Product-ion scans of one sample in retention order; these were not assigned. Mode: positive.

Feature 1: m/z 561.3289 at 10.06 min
w below 5%: 559.2961 / 101.0881 / 171.1433. m 5-20%: 226.9504 / 159.9662 / 430.9544 / 515.3109. s 20-50%: 559.5201. vs above 50% of base peak: 561.3275 / 559.3783.

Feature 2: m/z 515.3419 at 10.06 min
s 20-50%: 309.1974 / 512.3896 / 193.0380 / 374.2578 / 471.3286 / 290.2847. vs above 50% of base peak: 84.0420 / 498.9919 / 107.9643 / 469.3347.

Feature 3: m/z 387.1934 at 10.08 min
m 5-20%: 385.2103 / 345.1657 / 283.1555 / 238.0727. vs above 50% of base peak: 385.2594 / 341.1946.

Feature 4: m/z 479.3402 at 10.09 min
s 20-50%: 435.3654 / 267.1821 / 465.3786 / 421.0807 / 311.1399 / 161.0165 / 227.2031 / 312.1370. vs above 50% of base peak: 98.9827 / 283.1779.

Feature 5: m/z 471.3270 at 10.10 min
w below 5%: 135.1145 / 469.1996 / 432.9614 / 362.2805 / 121.1001. m 5-20%: 469.3120 / 468.3133 / 409.6793 / 243.2806. vs above 50% of base peak: 471.3285.

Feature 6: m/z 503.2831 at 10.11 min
w below 5%: 180.1186 / 459.2876 / 295.1863 / 476.9281. m 5-20%: 457.2827 / 399.2444 / 437.2036 / 458.2835 / 501.3954. vs above 50% of base peak: 503.2829.

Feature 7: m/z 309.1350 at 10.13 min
s 20-50%: 123.1208 / 175.0342 / 293.2841 / 292.1209 / 164.8974 / 268.2962 / 254.1795. vs above 50% of base peak: 83.0854 / 85.1008 / 251.0974.

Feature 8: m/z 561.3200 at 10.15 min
w below 5%: 515.3125 / 107.9663 / 558.2983 / 490.9348. m 5-20%: 458.2930 / 282.2750 / 310.3137 / 558.4244. s 20-50%: 559.5205. vs above 50% of base peak: 559.3786.

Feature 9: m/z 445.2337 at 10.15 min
w below 5%: 137.0059 / 340.9043 / 311.1898 / 372.2228 / 107.9676 / 177.0428. m 5-20%: 443.3339 / 399.2294. s 20-50%: 443.2997. vs above 50% of base peak: 445.2388.

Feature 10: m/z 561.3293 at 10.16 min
w below 5%: 457.2789. m 5-20%: 515.3201 / 282.2810 / 479.1982 / 327.3301 / 457.2023 / 173.1496. s 20-50%: 559.5267. vs above 50% of base peak: 561.3259 / 559.3849.

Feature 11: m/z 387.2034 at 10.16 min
w below 5%: 317.0773 / 159.0598 / 325.3672 / 299.1468. m 5-20%: 341.1984 / 385.2917 / 385.2276 / 89.0617. s 20-50%: 385.2570. vs above 50% of base peak: 387.2006.

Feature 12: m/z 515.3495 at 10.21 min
m 5-20%: 513.3314 / 461.0644 / 513.5164 / 228.1432 / 512.4845 / 133.0846 / 80.9496 / 489.8044 / 512.3884. vs above 50% of base peak: 515.3543.

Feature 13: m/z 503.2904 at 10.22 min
m 5-20%: 457.2823 / 501.3013 / 295.1887 / 501.3546 / 138.9809 / 443.2582 / 438.1952 / 329.1937 / 227.0702. vs above 50% of base peak: 503.2832.

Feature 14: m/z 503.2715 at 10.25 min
m 5-20%: 98.1000 / 501.2325 / 365.1426 / 437.2282 / 102.1300 / 442.2369 / 501.3994 / 439.0061. s 20-50%: 501.3405. vs above 50% of base peak: 457.2703.

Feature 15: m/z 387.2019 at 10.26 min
w below 5%: 261.1834 / 269.1097 / 306.9890 / 107.9664 / 354.2628. m 5-20%: 385.2925 / 371.2343 / 339.3512. s 20-50%: 385.2574. vs above 50% of base peak: 387.1987.

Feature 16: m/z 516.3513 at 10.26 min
s 20-50%: 469.3072 / 291.1164 / 446.9844 / 209.0228 / 514.7532 / 458.9985 / 89.0600 / 379.1932 / 399.7853. vs above 50% of base peak: 516.3525.

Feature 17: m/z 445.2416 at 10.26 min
w below 5%: 443.2566 / 183.0623 / 277.9103 / 337.8470 / 397.9629 / 219.0008. m 5-20%: 399.2359 / 443.3007. s 20-50%: 443.3236. vs above 50% of base peak: 445.2418.

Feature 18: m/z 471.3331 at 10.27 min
w below 5%: 107.9687 / 469.3713 / 469.2234 / 469.3201 / 468.3159 / 469.4381 / 467.8099 / 283.7940. m 5-20%: 468.4212. vs above 50% of base peak: 471.3285.

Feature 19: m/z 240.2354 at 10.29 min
s 20-50%: 197.8314 / 199.2243. vs above 50% of base peak: 198.2223 / 85.1011.

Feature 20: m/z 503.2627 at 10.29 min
s 20-50%: 357.1954 / 311.2561 / 89.0610 / 165.9282 / 437.1991 / 189.0714 / 501.2937. vs above 50% of base peak: 457.2737 / 501.3808 / 399.2325.

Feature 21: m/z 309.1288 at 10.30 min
m 5-20%: 268.3017 / 159.1133 / 147.1188 / 172.9823 / 140.0708 / 111.1210 / 239.1651 / 255.1210 / 86.0966. vs above 50% of base peak: 309.1283.

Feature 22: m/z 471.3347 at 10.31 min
vs above 50% of base peak: 154.9711 / 403.1975 / 150.9911 / 336.9881 / 246.1227 / 425.3337 / 90.9762 / 232.2171 / 430.9946 / 121.0992.

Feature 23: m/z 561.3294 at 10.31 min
w below 5%: 426.2778 / 355.1102 / 158.9585. m 5-20%: 457.2741 / 558.3392. vs above 50% of base peak: 559.3843 / 561.3284 / 559.5217.

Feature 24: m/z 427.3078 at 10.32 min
w below 5%: 324.3223 / 425.4408 / 206.9845 / 387.2505 / 90.9782 / 261.1093. m 5-20%: 171.1330 / 361.1236 / 425.3207. vs above 50% of base peak: 427.3033.

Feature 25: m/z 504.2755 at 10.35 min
vs above 50% of base peak: 457.2728 / 399.2406 / 502.3186 / 501.3310 / 366.9750 / 501.3723 / 315.9435 / 168.0384 / 502.3650 / 168.0779.

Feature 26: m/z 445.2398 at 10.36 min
w below 5%: 369.2394 / 371.1700 / 164.1539 / 353.6775 / 342.1943. m 5-20%: 443.3341 / 399.2438 / 341.1908. s 20-50%: 443.2971. vs above 50% of base peak: 445.2398.

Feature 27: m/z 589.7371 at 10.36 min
m 5-20%: 311.2885 / 586.4484 / 485.3478 / 243.1805 / 310.3087 / 587.0388 / 408.7867. s 20-50%: 589.7424 / 587.4084. vs above 50% of base peak: 587.5477.

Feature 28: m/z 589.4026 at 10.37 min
m 5-20%: 310.2956 / 216.9261 / 419.0264 / 347.1360 / 586.3759 / 99.0432 / 254.1053. vs above 50% of base peak: 589.4032 / 587.5540 / 587.4047.

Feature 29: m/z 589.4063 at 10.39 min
m 5-20%: 586.0486 / 351.0072 / 587.4851 / 570.5706 / 302.2158 / 330.0080. s 20-50%: 587.4108 / 586.4048. vs above 50% of base peak: 587.5521 / 589.4096.

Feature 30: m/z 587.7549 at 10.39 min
vs above 50% of base peak: 242.2903 / 185.1448 / 80.9507 / 559.0106 / 214.1550 / 451.2834 / 585.2694 / 216.9291 / 561.4029 / 553.3523.

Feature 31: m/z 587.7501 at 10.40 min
vs above 50% of base peak: 420.8902 / 568.8696 / 214.1587 / 177.1212 / 567.5328 / 471.2945 / 565.3903 / 585.5014 / 82.9461 / 419.0138.

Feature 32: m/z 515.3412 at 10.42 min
vs above 50% of base peak: 297.2013 / 513.3788 / 512.3545 / 219.0697 / 446.1350 / 513.4969 / 513.3425 / 470.9976 / 493.5563 / 431.2115.

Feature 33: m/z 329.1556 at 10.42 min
m 5-20%: 283.1604 / 215.0661 / 207.1245 / 123.1149 / 165.1149 / 223.2659 / 259.1073 / 327.1779 / 158.9698. vs above 50% of base peak: 329.1579.

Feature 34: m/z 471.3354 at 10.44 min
w below 5%: 401.1772 / 469.3080 / 226.8868 / 350.9722 / 411.0082. m 5-20%: 469.2520 / 469.3642 / 165.0203 / 261.2893. vs above 50% of base peak: 471.3306.

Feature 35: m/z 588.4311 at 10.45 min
s 20-50%: 198.1329 / 519.2694 / 243.1697 / 363.0951 / 520.3110 / 586.4357 / 483.3608 / 347.2850 / 354.9669. vs above 50% of base peak: 586.0426.

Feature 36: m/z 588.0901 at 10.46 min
vs above 50% of base peak: 580.5203 / 586.0618 / 301.2094 / 210.9175 / 273.2132 / 547.2608 / 224.0832 / 282.2744 / 284.9050 / 565.8800.

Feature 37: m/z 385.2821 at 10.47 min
m 5-20%: 341.1997 / 287.1641 / 218.9236 / 311.3036 / 329.1486 / 204.0822 / 221.0253. vs above 50% of base peak: 383.2760.

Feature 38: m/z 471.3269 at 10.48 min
w below 5%: 171.1339 / 469.4117 / 231.0341. m 5-20%: 468.4223 / 469.3383 / 343.2245 / 304.3762 / 153.0586 / 341.9932. vs above 50% of base peak: 471.3318.

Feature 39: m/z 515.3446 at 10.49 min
s 20-50%: 469.3020. vs above 50% of base peak: 470.3155 / 411.2805 / 513.3476 / 309.0942 / 434.1317 / 513.5422 / 471.3262 / 179.0821 / 437.9665.

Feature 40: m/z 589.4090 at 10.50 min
m 5-20%: 331.2183 / 81.0324 / 522.9648 / 545.3276 / 342.9821 / 184.8917. s 20-50%: 587.4194 / 587.3992. vs above 50% of base peak: 589.4035 / 587.5461.

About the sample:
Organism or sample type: Homo sapiens
Mass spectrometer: maXis
Study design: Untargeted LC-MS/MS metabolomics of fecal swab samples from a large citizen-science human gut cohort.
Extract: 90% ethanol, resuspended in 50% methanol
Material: feces
Study: AmericanGut3K dataset
Tags: Fecal
Accession: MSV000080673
